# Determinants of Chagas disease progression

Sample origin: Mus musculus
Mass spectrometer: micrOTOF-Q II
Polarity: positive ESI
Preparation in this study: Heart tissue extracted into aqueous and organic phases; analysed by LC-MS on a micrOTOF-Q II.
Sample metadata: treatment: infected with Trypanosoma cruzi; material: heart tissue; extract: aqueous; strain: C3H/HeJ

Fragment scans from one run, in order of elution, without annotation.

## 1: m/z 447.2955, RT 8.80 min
445.7148 = 100 | 399.6547 = 19

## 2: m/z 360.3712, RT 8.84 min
268.5728 = 100 | 91.1593 = 67 | 269.5821 = 21 | 313.5107 = 9 | 357.5671 = 8

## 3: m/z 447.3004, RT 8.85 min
445.7155 = 100

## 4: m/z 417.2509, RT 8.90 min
371.6122 = 100 | 313.5138 = 28 | 372.6120 = 26 | 359.5620 = 23 | 314.5177 = 23 | 376.6475 = 22 | 415.6372 = 22 | 317.4719 = 14

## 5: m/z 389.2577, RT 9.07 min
387.6242 = 100 | 287.4311 = 26

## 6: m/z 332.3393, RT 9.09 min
240.5139 = 100 | 91.1599 = 76 | 329.5296 = 25 | 241.5165 = 17 | 167.3087 = 11 | 330.5233 = 8

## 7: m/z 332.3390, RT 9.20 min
240.5149 = 100 | 91.1581 = 44 | 329.5226 = 34 | 241.5156 = 17

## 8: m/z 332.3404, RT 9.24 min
240.5127 = 100 | 91.1596 = 20 | 329.5187 = 15 | 241.5136 = 12 | 330.5299 = 7

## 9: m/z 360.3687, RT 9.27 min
268.5712 = 100 | 91.1607 = 22 | 269.5697 = 14 | 313.5153 = 13 | 357.5271 = 4

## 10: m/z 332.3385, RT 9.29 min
240.5125 = 100 | 91.1599 = 32 | 241.5141 = 23 | 329.5207 = 8 | 330.5325 = 6

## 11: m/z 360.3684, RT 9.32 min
268.5752 = 100 | 91.1607 = 51 | 269.5734 = 29 | 313.5125 = 22 | 357.5419 = 9 | 314.5169 = 9 | 323.7953 = 9

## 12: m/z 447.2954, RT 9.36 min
445.7102 = 100 | 345.5329 = 12
